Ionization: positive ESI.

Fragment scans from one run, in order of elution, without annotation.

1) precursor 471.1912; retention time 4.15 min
ProductMz: 471.1953, 301.0976, 209.0662, 302.0977, 419.4823, 263.0845, 247.0439, 379.2153, 144.0764, 465.0087, 209.0986, 251.9570, 455.3035, 279.0142, 245.0684, 325.1222, 177.1156, 134.0906
RA: 100, 20, 14, 12, 10, 10, 9, 9, 9, 8, 8, 8, 8, 8, 7, 7, 7, 6

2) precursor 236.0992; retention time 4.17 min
ProductMz: 236.0990, 125.0988, 83.0841, 131.0001, 209.0518, 97.0999, 227.0620, 93.0665, 189.0152, 163.0810, 189.0439, 164.0500, 182.0789, 184.0330, 175.1044, 217.0367, 165.1938, 189.0771
RA: 100, 32, 12, 10, 9, 8, 8, 7, 7, 7, 6, 6, 6, 6, 5, 5, 5, 5

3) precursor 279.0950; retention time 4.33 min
ProductMz: 279.0939, 201.0479, 251.0810, 277.1416, 171.0341, 230.0835, 77.0315, 223.0525, 252.9653, 164.0290, 220.0692, 221.0741, 224.9336, 249.1006, 202.0544, 205.0129, 258.1396, 155.1114
RA: 100, 26, 11, 11, 10, 8, 8, 7, 7, 7, 6, 6, 6, 6, 6, 6, 6, 6

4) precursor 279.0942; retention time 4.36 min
ProductMz: 279.0977, 201.0484, 145.0612, 123.0780, 159.0323, 171.0271, 207.0636, 211.1035, 163.0282, 178.0956, 219.0513, 221.1553, 233.1371, 133.0641, 133.9833, 277.2194, 151.0278, 163.1075
RA: 100, 26, 13, 12, 9, 8, 8, 8, 7, 7, 7, 7, 7, 7, 7, 7, 7, 7

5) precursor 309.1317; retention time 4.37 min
ProductMz: 309.1317, 291.1965, 275.1807, 264.0771, 273.1684, 269.0669, 137.0970, 109.0649, 205.0397, 233.1538, 277.0480, 287.9805, 180.1059, 241.9521, 284.9349, 301.9810, 288.0811, 289.1430
RA: 100, 12, 7, 7, 6, 6, 5, 5, 5, 5, 5, 5, 5, 5, 5, 5, 4, 4

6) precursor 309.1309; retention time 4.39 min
ProductMz: 309.1323, 307.1892, 272.1016, 181.0491, 130.0718, 307.2692, 179.1048, 298.1034, 251.1281, 307.1520, 209.0908, 243.0729, 280.8979, 136.9990, 80.0156, 165.0938, 213.0626, 263.2066
RA: 100, 15, 11, 9, 9, 8, 7, 7, 7, 7, 7, 6, 6, 6, 6, 6, 6, 6

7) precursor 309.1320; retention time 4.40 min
ProductMz: 309.1315, 112.0456, 246.0991, 300.1434, 208.0236, 236.0908, 124.0769, 227.0469, 229.0549, 191.1561, 155.1012, 159.0502, 286.1125, 80.0585, 307.1465, 111.0798, 143.0838, 220.8869
RA: 100, 11, 10, 10, 10, 10, 9, 9, 8, 8, 7, 7, 7, 7, 7, 7, 7, 7

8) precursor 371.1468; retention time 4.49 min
ProductMz: 371.1505, 190.0589, 360.0138, 349.0090, 358.0066, 369.2812, 285.9478, 338.7079, 355.2675, 304.0388, 211.0230, 352.1133, 353.6932, 249.1423, 337.7478, 180.0934, 243.9075, 329.0068
RA: 100, 21, 8, 7, 7, 7, 6, 5, 5, 5, 5, 5, 4, 4, 4, 4, 4, 4

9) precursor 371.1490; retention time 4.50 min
ProductMz: 371.1476, 190.0617, 247.9278, 339.0065, 355.2608, 175.1153, 339.7433, 348.7554, 239.1903, 348.7129, 219.1206, 303.2054, 355.2125, 359.0088, 133.1050, 329.7324, 360.0077, 198.1332
RA: 100, 18, 12, 11, 11, 10, 10, 10, 9, 8, 7, 7, 7, 7, 6, 6, 6, 6

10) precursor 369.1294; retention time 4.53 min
ProductMz: 190.0605, 367.1620, 208.0726, 191.0606, 269.1209, 367.2151, 340.6928, 153.0536, 339.2196, 288.7291, 165.9378, 167.1118, 204.0751, 280.1362, 203.1026, 348.7255, 244.9349, 327.6505
RA: 100, 44, 28, 27, 24, 21, 19, 18, 18, 18, 17, 17, 17, 17, 16, 16, 16, 16

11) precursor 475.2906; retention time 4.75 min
ProductMz: 475.2862, 263.1753, 473.2807, 457.3284, 278.0640, 399.9791, 303.9619, 433.0248, 337.1967, 431.2394, 405.1335, 383.1416, 399.4765, 238.2539, 292.9492, 473.7688, 310.0973, 332.1736
RA: 100, 10, 10, 8, 8, 7, 7, 7, 7, 6, 6, 6, 6, 6, 6, 6, 5, 5

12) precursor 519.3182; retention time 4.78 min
ProductMz: 519.3126, 517.2886, 375.2079, 499.3064, 124.0784, 235.0908, 220.1441, 88.0382, 247.1687, 401.1933, 449.0371, 467.0416, 283.0789, 93.0611, 229.2730, 238.9073, 374.6768, 500.1594
RA: 100, 14, 5, 5, 5, 5, 4, 4, 4, 4, 4, 4, 4, 4, 4, 4, 3, 3

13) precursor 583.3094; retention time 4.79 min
ProductMz: 583.3041, 581.3459, 395.2054, 213.0323, 85.0653, 464.0275, 413.2363, 157.1204, 494.2217, 537.2769, 289.0601, 364.9391, 507.6551, 273.1966, 437.9321, 581.0428, 245.9419, 369.0848
RA: 100, 19, 13, 10, 10, 9, 8, 8, 8, 8, 7, 7, 7, 7, 7, 7, 7, 7

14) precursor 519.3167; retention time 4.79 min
ProductMz: 519.3167, 366.0940, 517.3649, 406.7159, 317.1636, 517.2781, 517.3318, 231.1871, 288.0517, 133.1137, 369.9709, 137.1371, 81.0674, 163.0692, 182.1065, 269.0365, 171.1131, 354.9814
RA: 100, 12, 11, 11, 10, 10, 10, 9, 9, 8, 8, 8, 8, 7, 7, 7, 7, 7

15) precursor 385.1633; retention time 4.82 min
ProductMz: 385.1667, 204.0752, 383.2567, 125.1024, 333.1448, 383.2857, 243.0196, 132.0164, 159.1197, 383.1898, 298.8890, 340.9254, 322.0440, 291.9409, 205.0848, 367.2509, 214.0715, 278.9958
RA: 100, 22, 16, 13, 10, 10, 10, 9, 9, 9, 9, 8, 8, 8, 7, 7, 7, 7

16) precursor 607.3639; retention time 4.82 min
ProductMz: 607.3643, 309.9745, 417.2498, 539.2281, 510.2252, 467.5121, 315.0867, 508.0569, 605.3693, 189.1105, 602.9330, 605.2849, 245.2309, 227.1296, 229.1426, 520.1460, 558.3054, 590.3432
RA: 100, 16, 14, 11, 10, 10, 9, 9, 9, 8, 8, 8, 8, 7, 7, 7, 7, 7

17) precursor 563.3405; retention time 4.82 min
ProductMz: 563.3334, 525.3022, 227.1275, 355.2033, 125.0970, 476.3279, 401.2090, 215.0941, 373.2144, 175.1004, 208.0237, 544.3123, 157.0874, 512.9855, 561.3381, 369.2236, 433.4930, 458.0858
RA: 100, 27, 14, 13, 12, 12, 12, 10, 10, 10, 10, 9, 8, 8, 8, 8, 8, 8

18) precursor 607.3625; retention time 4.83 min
ProductMz: 607.3658, 605.3417, 605.3931, 233.0632, 604.4393, 604.3557, 421.2606, 314.1971, 237.0682, 308.1303, 501.2233, 533.4562, 514.6509, 470.4721, 233.1158, 329.0670, 511.0557, 524.9932
RA: 100, 17, 16, 11, 9, 9, 9, 7, 7, 7, 7, 7, 7, 6, 6, 6, 6, 6

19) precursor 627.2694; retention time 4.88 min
ProductMz: 624.0336, 247.9302, 623.0245, 369.1886, 245.0808, 478.9924, 263.0831, 164.9527, 227.0573, 625.0350, 255.9354, 453.1753, 482.5782, 496.1743, 594.1028, 517.0778, 476.9583, 405.3609
RA: 100, 17, 15, 14, 13, 13, 13, 12, 12, 11, 11, 10, 10, 10, 10, 9, 9, 9

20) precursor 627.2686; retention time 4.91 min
ProductMz: 624.0303, 625.0340, 263.0788, 627.2657, 227.1322, 248.9128, 542.0204, 625.4148, 623.0411, 436.2054, 438.2162, 135.0867, 605.3659, 625.3211, 439.1675, 553.2650, 270.9201, 394.9747
RA: 100, 40, 29, 24, 15, 14, 13, 13, 12, 11, 11, 10, 10, 10, 9, 9, 8, 8

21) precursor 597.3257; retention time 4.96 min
ProductMz: 597.3276, 595.3430, 409.2153, 410.2294, 595.6279, 481.1729, 583.3193, 525.4761, 294.8440, 413.2150, 127.0343, 226.1459, 316.8844, 435.2350, 453.2806, 438.2156, 94.0713, 143.1098
RA: 100, 49, 20, 18, 14, 14, 14, 12, 12, 12, 11, 11, 10, 9, 9, 9, 9, 9

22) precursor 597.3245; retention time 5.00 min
ProductMz: 597.3309, 437.1923, 595.3442, 183.0999, 119.0870, 308.1430, 265.0858, 397.8594, 212.1024, 241.0466, 298.1979, 315.1572, 381.2662, 594.3109, 165.0736, 438.2194, 532.1645, 541.2233
RA: 100, 22, 17, 14, 12, 11, 10, 9, 9, 9, 9, 9, 9, 9, 8, 8, 8, 8

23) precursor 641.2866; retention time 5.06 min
ProductMz: 641.2850, 453.1801, 471.1920, 227.1313, 639.3383, 245.0694, 467.2025, 301.0987, 227.0606, 432.2420, 455.1909, 245.0437, 520.2342, 576.5700, 602.0901, 638.4061, 201.0807, 330.1938
RA: 100, 26, 24, 16, 12, 11, 10, 9, 9, 8, 8, 7, 7, 7, 7, 7, 7, 7

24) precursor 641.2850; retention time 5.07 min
ProductMz: 641.2845, 453.1761, 471.1862, 245.0682, 587.3831, 246.0756, 277.1086, 263.0886, 179.1107, 437.2827, 227.0584, 324.1496, 333.1695, 401.2401, 264.0907, 501.1873, 317.2169, 508.2310
RA: 100, 47, 30, 28, 17, 16, 16, 14, 13, 12, 12, 11, 11, 11, 10, 10, 9, 9

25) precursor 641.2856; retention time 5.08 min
ProductMz: 641.2827, 227.1282, 453.1744, 471.1951, 245.0700, 263.0752, 228.1368, 311.9368, 610.7420, 431.2078, 394.4687, 228.0633, 541.1051, 335.1261, 616.9183, 519.3148, 301.1016, 625.0570
RA: 100, 34, 33, 28, 27, 17, 15, 15, 14, 14, 13, 13, 12, 12, 12, 11, 11, 11

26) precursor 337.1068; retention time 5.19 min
ProductMz: 337.1060, 335.2095, 233.1096, 219.0484, 216.0843, 243.0904, 247.1230, 227.1312, 81.0683, 177.0486, 109.0678, 282.2426, 111.0801, 303.0284, 321.0479, 112.0828, 159.9466, 163.1068
RA: 100, 15, 8, 8, 8, 7, 7, 7, 6, 6, 6, 6, 5, 5, 5, 5, 5, 5

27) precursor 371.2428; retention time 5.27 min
ProductMz: 297.9910, 360.0089, 333.2093, 358.0111, 135.0845, 268.2699, 247.9340, 340.9846, 85.0642, 247.1662, 369.2661, 369.0115, 308.9997, 105.0460, 320.9865, 109.1038, 210.1243, 281.1655
RA: 100, 91, 84, 84, 77, 77, 74, 74, 72, 70, 70, 65, 63, 60, 60, 58, 58, 58

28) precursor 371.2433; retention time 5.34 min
ProductMz: 371.2459, 349.0074, 189.1123, 339.0030, 358.0102, 360.0127, 125.0960, 268.2638, 167.9435, 347.1808, 369.2557, 95.0920, 332.2702, 75.0157, 241.0133, 359.2648, 348.7166, 367.0118
RA: 100, 28, 23, 15, 15, 15, 14, 12, 11, 11, 10, 10, 10, 9, 9, 9, 9, 9

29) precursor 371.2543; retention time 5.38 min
ProductMz: 358.0124, 349.0043, 339.0034, 209.0339, 318.9933, 341.0113, 97.1041, 369.2595, 258.9587, 359.9943, 167.0692, 190.1123, 245.9324, 268.9234, 328.2149, 348.0098, 333.2125, 189.1102
RA: 100, 75, 58, 38, 30, 29, 28, 25, 25, 25, 24, 23, 23, 23, 23, 23, 22, 22

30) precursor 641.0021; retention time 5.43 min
ProductMz: 639.3054, 641.0068, 623.4227, 415.2266, 622.0376, 560.5842, 304.1296, 602.2924, 227.1335, 229.1349, 288.0853, 638.3871, 132.1066, 163.0769, 636.1722, 385.2081, 101.0596, 472.8780
RA: 100, 80, 67, 64, 59, 58, 57, 57, 55, 48, 46, 46, 43, 43, 42, 41, 38, 38

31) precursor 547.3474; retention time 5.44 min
ProductMz: 547.3464, 545.3340, 126.0934, 484.1490, 319.2414, 347.0402, 316.9599, 173.0255, 441.4532, 345.1873, 372.0160, 224.0217, 294.1797, 419.2111, 361.1213, 177.0723, 357.1457, 398.2052
RA: 100, 10, 9, 9, 8, 8, 8, 7, 7, 7, 7, 6, 6, 6, 6, 6, 6, 6

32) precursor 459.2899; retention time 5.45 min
ProductMz: 457.2774, 224.0680, 413.2252, 173.0845, 232.1316, 379.7055, 193.1202, 274.1971, 305.0500, 380.2545, 357.1512, 387.6771, 393.9186, 167.0161, 439.8454, 456.3124, 151.9648, 248.1370
RA: 100, 95, 95, 86, 84, 67, 65, 60, 60, 60, 58, 58, 58, 56, 56, 56, 53, 53

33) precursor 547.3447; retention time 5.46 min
ProductMz: 547.3495, 363.1436, 389.1898, 434.2483, 392.9967, 234.9934, 348.1999, 451.3156, 545.2784, 189.1267, 445.6589, 481.1870, 181.0562, 305.1334, 279.1877, 357.1235, 387.1285, 448.6803
RA: 100, 9, 9, 8, 8, 8, 8, 8, 8, 7, 7, 7, 7, 6, 6, 6, 6, 6

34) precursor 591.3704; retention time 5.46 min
ProductMz: 591.3712, 475.3154, 97.1009, 266.1723, 167.1077, 461.1985, 589.3998, 250.0453, 437.7860, 521.2684, 319.0728, 434.2762, 87.0420, 357.2173, 399.2336, 413.2106, 551.7774, 265.1479
RA: 100, 13, 12, 11, 11, 10, 10, 9, 9, 8, 7, 7, 7, 7, 7, 7, 7, 7

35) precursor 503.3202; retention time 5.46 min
ProductMz: 503.3260, 501.2982, 433.2004, 287.1675, 383.1476, 121.0791, 273.1412, 495.0914, 164.9883, 350.9924, 283.0973, 331.1983, 379.1865, 154.9375, 485.9435, 95.0462, 287.8862, 207.0911
RA: 100, 17, 16, 12, 11, 9, 9, 9, 8, 8, 8, 8, 8, 8, 8, 7, 7, 7

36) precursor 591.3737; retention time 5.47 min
ProductMz: 591.3715, 333.1625, 589.3323, 589.3888, 588.3148, 411.2628, 249.1286, 402.8266, 279.1945, 451.9155, 481.2572, 484.5818, 441.1514, 570.1428, 267.1928, 161.1321, 337.1599, 363.2178
RA: 100, 13, 13, 12, 9, 8, 8, 8, 7, 7, 7, 7, 6, 6, 6, 6, 6, 6

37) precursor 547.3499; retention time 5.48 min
ProductMz: 547.3459, 545.3529, 215.0583, 223.0569, 478.0341, 276.1331, 409.9198, 491.2395, 515.9974, 219.1437, 481.5210, 93.0687, 245.1316, 320.0406, 463.8641, 501.3687, 545.8111, 347.2319
RA: 100, 15, 12, 10, 10, 9, 8, 8, 8, 8, 8, 7, 7, 7, 7, 7, 7, 7

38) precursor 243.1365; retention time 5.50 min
ProductMz: 243.1365, 99.0819, 219.0203, 114.9211, 162.0026, 218.9484, 202.9727, 231.0921, 158.0657
RA: 100, 10, 9, 8, 7, 7, 6, 6, 5

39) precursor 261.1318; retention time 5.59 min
ProductMz: 261.1329, 216.2236, 152.0197, 237.0644, 244.1193, 237.0257, 221.0447, 199.0367, 259.2860, 221.1174
RA: 100, 10, 9, 9, 8, 6, 6, 6, 5, 5

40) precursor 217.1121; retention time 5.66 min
ProductMz: 99.9861, 202.0735, 191.1111, 112.9911, 161.1357
RA: 100, 87, 78, 57, 49

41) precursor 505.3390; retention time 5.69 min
ProductMz: 145.0514, 205.0700, 187.0594, 283.2646, 205.1146, 431.2121, 423.0564, 440.1703, 503.3457, 425.2238, 488.1635, 146.0582, 188.0678, 342.1465, 502.3232, 295.1258, 410.2813, 169.0560
RA: 100, 82, 67, 31, 14, 12, 11, 11, 11, 10, 10, 10, 10, 10, 10, 9, 9, 9

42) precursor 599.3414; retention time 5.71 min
ProductMz: 599.3413, 485.3062, 356.1945, 273.1003, 597.3368, 555.3437, 505.2263, 127.1114, 504.7728, 107.0795, 486.3132, 167.1059, 178.9930, 357.2265, 452.3090, 339.2160, 255.0810, 257.1043
RA: 100, 27, 16, 16, 15, 14, 14, 12, 10, 10, 10, 9, 9, 9, 9, 9, 9, 9

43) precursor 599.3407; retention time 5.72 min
ProductMz: 599.3399, 485.3067, 596.3500, 273.0874, 555.3440, 219.0042, 133.0879, 329.1453, 497.2026, 143.0249, 143.1127, 543.3004, 110.1030, 120.0922, 203.0536, 253.0123, 375.6922, 494.4254
RA: 100, 29, 15, 11, 11, 11, 9, 8, 8, 7, 7, 7, 7, 7, 7, 7, 6, 6

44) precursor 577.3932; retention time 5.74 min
ProductMz: 577.3929, 259.0759, 283.2735, 339.2252, 189.0443, 419.1798, 511.2758, 575.3787, 529.0331, 398.2477, 424.7542, 306.0315, 480.1760, 277.0964, 564.5864, 301.2057, 508.6163, 542.2028
RA: 100, 26, 12, 11, 10, 8, 8, 7, 7, 6, 6, 6, 6, 6, 6, 6, 6, 5

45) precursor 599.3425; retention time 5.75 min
ProductMz: 599.3422, 485.3079, 555.3486, 556.3546, 299.0728, 381.2415, 323.2622, 185.0406, 383.2668, 426.2315, 543.3186, 219.0170, 370.3881, 596.8625, 274.9120, 354.2146, 597.3430, 581.3798
RA: 100, 19, 15, 12, 8, 8, 7, 7, 7, 7, 6, 6, 6, 6, 5, 5, 5, 5

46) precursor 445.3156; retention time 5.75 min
ProductMz: 445.3170, 419.1995, 437.1898, 419.1682, 153.0855, 80.0544, 133.1019, 279.0979, 175.0440, 387.1602, 443.2612, 443.3325, 224.1271, 394.1950, 171.0591, 363.2996, 401.1699, 411.4831
RA: 100, 12, 12, 11, 11, 10, 10, 10, 9, 9, 8, 8, 8, 8, 8, 8, 8, 7

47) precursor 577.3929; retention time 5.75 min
ProductMz: 577.3906, 259.0811, 277.0972, 283.2695, 471.2540, 357.2273, 574.3586, 157.1118, 575.2734, 241.0727, 326.6830, 543.2846, 258.1564, 573.0313, 440.9564, 123.0450, 168.9843, 83.0453
RA: 100, 73, 27, 21, 12, 11, 11, 11, 11, 11, 10, 10, 9, 9, 9, 9, 9, 9

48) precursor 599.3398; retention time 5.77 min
ProductMz: 599.3408, 485.3112, 555.3537, 556.3508, 299.0729, 317.0885, 486.3014, 597.3098, 279.1913, 259.0931, 273.2465, 548.6528, 555.3171, 383.2442, 141.1606, 268.8234, 283.2820, 366.2632
RA: 100, 13, 7, 6, 5, 4, 4, 4, 3, 3, 3, 3, 3, 3, 2, 2, 2, 2

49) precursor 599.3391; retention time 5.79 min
ProductMz: 599.3416, 555.3511, 485.3087, 556.3410, 299.0795, 561.3380, 273.0968, 597.3307, 486.3167, 119.0526, 88.0442, 328.1870, 440.1562, 359.1395, 171.0647, 229.2030, 89.0585, 273.1574
RA: 100, 8, 6, 6, 4, 4, 3, 3, 3, 3, 3, 3, 3, 3, 2, 2, 2, 2

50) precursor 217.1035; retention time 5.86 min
ProductMz: 217.1062, 128.9922, 181.0944, 199.1886, 136.9274, 181.1182, 190.9675, 205.0883, 206.9965, 105.0910, 183.1017, 74.9579, 176.9385, 163.9557, 150.1050, 172.0027, 181.0521
RA: 100, 15, 10, 10, 9, 9, 9, 9, 9, 8, 8, 8, 8, 7, 6, 5, 5

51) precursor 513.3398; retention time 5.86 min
ProductMz: 513.3395, 362.0701, 362.2140, 262.9792, 368.7111, 272.7116, 431.3024, 329.1753, 384.1826, 251.0796, 304.0677, 472.6535, 133.0865, 353.1610, 504.8049, 191.0917, 261.1174, 212.0098
RA: 100, 12, 12, 11, 11, 11, 10, 10, 10, 9, 9, 9, 9, 9, 9, 8, 8, 8

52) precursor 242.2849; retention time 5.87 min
ProductMz: 242.2874, 97.0243, 210.0675, 85.1042, 238.8621, 233.0367, 223.2142, 202.0209, 213.1351, 98.9760, 139.1069, 114.0905, 165.1211, 195.0469, 178.0051, 220.0296
RA: 100, 11, 10, 8, 8, 7, 6, 6, 6, 6, 6, 5, 5, 5, 4, 4

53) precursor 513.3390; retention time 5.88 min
ProductMz: 513.3408, 511.3401, 209.0635, 208.9733, 465.3181, 490.2398, 367.2469, 479.2895, 196.0887, 276.1584, 428.3205, 447.2180, 268.2201, 205.1508, 254.9791, 411.2070, 83.0490, 250.8959
RA: 100, 16, 10, 8, 8, 8, 8, 8, 8, 7, 7, 7, 6, 6, 6, 6, 5, 5

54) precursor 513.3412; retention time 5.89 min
ProductMz: 513.3386, 368.1966, 447.2188, 352.0997, 431.7568, 348.1896, 81.0705, 313.9240, 308.0125, 331.7041, 483.0830, 337.1940, 439.1761, 452.2147, 211.1748, 363.0187, 480.3656, 496.1142
RA: 100, 12, 11, 10, 9, 8, 8, 8, 8, 7, 7, 7, 7, 7, 7, 6, 6, 6

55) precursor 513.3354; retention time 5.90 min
ProductMz: 513.3365, 445.4639, 458.4673, 451.5025, 242.2826, 305.0497, 284.9465, 511.2912, 353.2924, 463.0773, 499.3286, 297.2170, 330.1593, 468.7917, 437.0282, 448.7928, 315.1917, 441.1521
RA: 100, 14, 14, 13, 12, 11, 10, 10, 10, 10, 10, 10, 10, 10, 9, 9, 9, 9

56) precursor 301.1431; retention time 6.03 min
ProductMz: 301.1453, 295.2056, 285.2547, 273.1903, 87.0816, 174.9704, 121.1112, 254.9411, 184.0537, 149.0097, 193.1601, 289.1900, 151.1460, 199.1527, 297.0568, 217.1605, 264.2424, 125.1107
RA: 100, 11, 10, 9, 8, 8, 7, 7, 6, 6, 6, 6, 6, 6, 6, 5, 5, 5

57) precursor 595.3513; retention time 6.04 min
ProductMz: 595.3482, 593.3453, 165.0896, 529.3110, 133.0867, 166.0871, 593.6741, 136.9227, 163.0346, 180.1507, 121.0611, 245.0690, 80.0565, 568.0467, 528.2496, 443.4888, 523.2714, 127.1433
RA: 100, 38, 18, 17, 16, 16, 16, 15, 15, 15, 15, 15, 14, 14, 14, 13, 13, 12

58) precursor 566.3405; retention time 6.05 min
ProductMz: 566.3354, 563.4053, 564.6483, 563.9905, 133.0859, 177.1134, 147.0818, 564.3823, 237.1346, 473.0350, 523.2077, 264.0811, 165.0888, 337.2582, 564.3204, 440.8215, 289.1893, 337.2216
RA: 100, 15, 15, 15, 13, 12, 11, 11, 9, 9, 9, 8, 8, 8, 8, 7, 7, 7

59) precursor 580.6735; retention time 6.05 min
ProductMz: 580.6785, 578.6671, 149.0948, 579.0197, 564.6636, 165.0696, 529.7849, 541.2159, 279.0394, 573.3475, 89.0617, 371.1889, 577.0099, 210.1154, 272.8332, 391.1892, 395.1401, 532.7504
RA: 100, 23, 20, 19, 14, 14, 13, 13, 13, 12, 11, 11, 11, 11, 11, 11, 11, 11

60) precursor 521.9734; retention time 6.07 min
ProductMz: 521.9721, 519.3433, 520.2974, 89.0595, 519.9707, 482.7219, 205.0973, 433.2151, 437.3528, 282.1159, 388.2749, 193.1206, 218.0963, 351.1572, 188.1023, 493.4946, 517.1420, 520.0342
RA: 100, 21, 18, 14, 11, 10, 10, 10, 9, 9, 9, 8, 8, 8, 8, 8, 7, 7

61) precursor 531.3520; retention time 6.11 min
ProductMz: 531.3504, 529.3143, 529.8226, 461.2246, 331.1678, 518.5554, 492.5280, 209.1190, 369.2068, 512.9337, 504.3028, 511.3624, 513.2797, 85.1034, 511.2851, 135.0871, 225.1606, 321.1733
RA: 100, 16, 11, 3, 2, 2, 1, 1, 1, 1, 1, 1, 1, 1, 1, 1, 1, 1

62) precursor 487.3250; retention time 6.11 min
ProductMz: 487.3264, 485.2887, 485.7955, 485.2386, 85.1040, 199.1270, 471.3553, 461.2316, 124.0826, 127.0405, 315.1902, 331.1794, 353.2918, 473.3284, 164.1540, 354.2575, 450.1788, 468.9304
RA: 100, 16, 9, 2, 2, 2, 2, 2, 2, 2, 1, 1, 1, 1, 1, 1, 1, 1

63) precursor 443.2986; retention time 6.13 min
ProductMz: 443.2986, 441.2656, 441.7696, 416.2797, 441.3046, 384.3463, 212.1543, 322.0594, 423.1932, 400.1838, 243.9307, 296.1361, 105.0562, 155.0993, 145.0455, 221.1340, 291.2319, 89.0584
RA: 100, 10, 10, 4, 4, 4, 4, 4, 3, 3, 3, 3, 3, 3, 2, 2, 2, 2

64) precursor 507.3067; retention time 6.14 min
ProductMz: 507.3098, 227.2010, 504.2960, 504.8002, 177.1110, 505.2901, 133.0869, 496.8025, 291.2291, 149.0772, 195.1341, 228.1988, 250.1755, 319.1008, 415.1852, 128.1602, 209.1247, 477.5603
RA: 100, 17, 10, 7, 6, 5, 4, 4, 4, 4, 4, 4, 3, 3, 3, 3, 3, 3

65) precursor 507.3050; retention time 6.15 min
ProductMz: 507.3041, 227.2017, 504.7927, 89.0594, 85.1002, 505.3097, 370.4352, 155.0951, 354.8846, 461.7690, 133.1035, 232.1328, 181.0401, 496.3026, 207.0590, 343.2022, 383.2177, 460.2785
RA: 100, 16, 8, 6, 5, 4, 3, 3, 3, 3, 3, 3, 3, 3, 2, 2, 2, 2

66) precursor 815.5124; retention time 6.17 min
ProductMz: 815.5125, 729.4027, 730.4075, 199.0943, 551.3227, 215.0902, 811.5669, 227.1241, 628.3671, 289.3289, 213.1089, 354.2220, 769.7118, 744.4256, 216.0978, 565.2836, 290.0937, 368.1797
RA: 100, 4, 2, 2, 2, 2, 2, 1, 1, 1, 1, 1, 1, 1, 1, 1, 1, 1

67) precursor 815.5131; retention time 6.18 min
ProductMz: 815.5130, 729.4065, 730.4089, 479.2454, 287.1535, 812.5653, 199.0971, 731.3901, 811.5574, 352.9495, 99.0848, 285.1046, 479.1338, 582.3795, 368.2727, 739.8470, 240.2405, 429.5170
RA: 100, 4, 2, 1, 1, 1, 1, 1, 1, 1, 1, 1, 1, 1, 1, 1, 1, 1

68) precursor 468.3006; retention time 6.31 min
ProductMz: 468.2991, 133.0871, 465.2895, 89.0591, 465.7908, 177.1086, 199.1252, 221.1396, 80.0533, 166.0923, 85.1019, 146.0930, 232.1303, 283.1677, 373.7121, 144.0770, 373.2118, 466.2782
RA: 100, 10, 8, 7, 5, 5, 4, 3, 2, 2, 2, 2, 2, 2, 1, 1, 1, 1

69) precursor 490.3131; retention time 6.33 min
ProductMz: 490.3116, 487.3595, 487.3041, 487.8058, 133.0868, 488.3666, 177.1125, 488.3127, 89.0578, 146.0932, 232.1315, 395.2268, 479.3232, 188.1043, 480.3196, 199.1289, 178.1173, 457.8066
RA: 100, 11, 9, 8, 8, 5, 4, 4, 4, 2, 2, 2, 2, 2, 1, 1, 1, 1

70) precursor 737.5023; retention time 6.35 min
ProductMz: 737.5020
RA: 100

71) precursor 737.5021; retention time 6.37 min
ProductMz: 737.5026, 734.5453
RA: 100, 1

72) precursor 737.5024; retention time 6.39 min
ProductMz: 737.5015
RA: 100

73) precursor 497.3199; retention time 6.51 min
ProductMz: 497.3210, 177.1128, 495.3310, 133.0850, 89.0589, 495.3964, 494.3222, 257.2547, 395.2271, 494.7998, 481.2336, 237.0120, 102.0697, 221.1405, 147.1273, 117.0897, 479.3684, 365.1472
RA: 100, 13, 12, 11, 10, 10, 8, 8, 7, 5, 4, 4, 4, 4, 4, 4, 4, 4

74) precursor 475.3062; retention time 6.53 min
ProductMz: 473.3450, 475.3076, 133.0854, 188.1027, 373.2127, 472.2997, 472.8001, 375.2099, 89.0597, 373.7167
RA: 100, 31, 2, 2, 2, 2, 1, 1, 1, 1
